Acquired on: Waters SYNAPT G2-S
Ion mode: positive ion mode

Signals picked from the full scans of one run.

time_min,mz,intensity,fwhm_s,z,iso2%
19.06,820.3516,8.5e2,46,-,-
19.06,223.2162,7.5e2,38,-,-
19.06,607.3897,6.8e2,24,-,-
19.15,764.2788,2.3e3,79,-,-
19.15,802.3378,1.8e3,243,-,-
19.15,843.2805,8.4e2,59,-,-
19.15,583.1769,7.9e2,122,-,-
19.15,252.1970,7.6e2,55,-,-
19.15,772.3317,7.3e2,45,-,-
19.15,529.1060,6.8e2,64,-,-
19.15,388.3428,6.3e2,29,-,-
19.15,735.1611,5.9e2,29,-,-
19.15,320.1560,5.8e2,46,-,-
19.21,661.1486,4.4e3,238,-,-
19.21,785.2226,1.6e3,59,-,-
19.21,661.1157,1.6e3,109,-,-
19.21,782.2510,1.5e3,64,-,-
19.21,657.0619,1.3e3,29,-,-
19.21,708.1343,1.3e3,29,-,-
19.21,705.1744,1.1e3,59,-,-
19.21,744.1919,1.1e3,138,-,-
19.21,170.1648,1.1e3,88,-,-
19.21,752.2382,1.1e3,21,-,-
19.21,644.1429,1.0e3,150,-,-
19.21,597.1755,9.5e2,38,-,-
19.21,722.2666,8.3e2,66,-,-
19.21,774.1928,7.6e2,42,-,-
19.21,220.1692,7.3e2,238,-,-
19.21,699.2052,7.1e2,29,-,-
19.21,331.2081,6.5e2,16,-,-
19.21,668.6125,6.3e2,21,-,-
19.27,731.1907,1.9e3,176,-,-
19.27,825.2840,1.8e3,42,-,-
19.27,679.1267,1.8e3,176,-,-
19.27,649.1147,1.2e3,93,-,-
19.27,841.1530,1.1e3,54,-,-
19.27,811.1485,8.9e2,33,-,-
19.27,714.2241,8.7e2,147,-,-
19.27,745.2168,8.4e2,46,-,-
19.27,794.1623,7.6e2,33,-,-
19.27,825.2537,7.4e2,26,-,-
19.27,710.2021,7.3e2,38,-,-
19.27,283.2627,6.9e2,29,-,-
19.27,388.3930,6.7e2,71,-,-
19.27,125.1072,6.1e2,75,-,-
19.35,742.1940,4.9e3,209,-,-
19.35,807.2963,1.4e3,138,-,-
19.35,819.2204,1.3e3,51,-,-
19.35,139.1228,1.1e3,167,-,-
19.35,757.1817,1.1e3,24,-,-
19.35,328.2106,9.6e2,29,-,-
19.35,558.0912,9.0e2,200,-,-
19.35,787.6083,9.0e2,46,-,-
19.35,769.2384,9.0e2,37,-,-
19.35,706.2460,8.9e2,46,-,-
19.35,482.1868,8.2e2,84,-,-
19.35,124.0870,7.5e2,205,-,-
19.35,393.2081,6.9e2,26,-,-
19.41,755.3032,1.5e3,155,-,-
19.41,686.2362,1.3e3,54,-,-
19.41,739.1487,1.2e3,293,-,-
19.41,839.2600,1.0e3,92,-,-
19.41,485.0814,9.3e2,162,-,-
19.41,416.3708,6.9e2,46,-,-
19.49,679.2451,1.8e3,117,-,-
19.49,631.1475,1.3e3,42,-,-
19.49,250.1904,8.2e2,96,-,-
19.49,722.1525,7.3e2,79,-,-
19.49,813.2692,7.0e2,100,-,-
19.55,723.2760,2.5e3,422,-,-
19.55,744.2304,2.0e3,105,-,-
19.55,691.2368,1.4e3,193,-,-
19.55,691.1403,1.3e3,105,-,-
19.55,615.1718,1.2e3,79,-,-
19.55,829.2401,9.0e2,33,-,-
19.55,559.0904,8.4e2,159,-,-
19.55,717.2121,7.8e2,42,-,-
19.55,632.1427,6.6e2,110,-,-
19.64,811.2674,1.5e3,110,-,-
19.64,799.3325,1.2e3,188,-,-
19.64,765.2769,1.1e3,62,-,-
19.64,756.1254,8.7e2,146,-,-
19.64,765.1749,7.2e2,79,-,-
19.64,801.1916,6.7e2,42,-,-
19.64,309.1878,6.5e2,29,-,-
19.64,593.1547,6.2e2,24,-,-
19.70,747.2588,1.5e3,96,-,-
19.70,848.2485,1.4e3,17,-,-
19.70,703.1413,1.4e3,64,-,-
19.70,773.2033,1.2e3,33,-,-
19.70,747.1639,9.5e2,112,-,-
19.70,555.1225,8.5e2,59,-,-
19.70,578.2252,7.9e2,83,-,-
19.70,793.2576,7.6e2,88,-,-
19.76,823.1790,1.9e3,171,1,-
19.76,743.1838,1.6e3,79,-,-
19.76,659.0693,1.3e3,327,-,-
19.76,807.2532,9.5e2,46,-,-
19.76,761.3274,8.1e2,50,-,-
19.76,539.2736,6.1e2,26,-,-
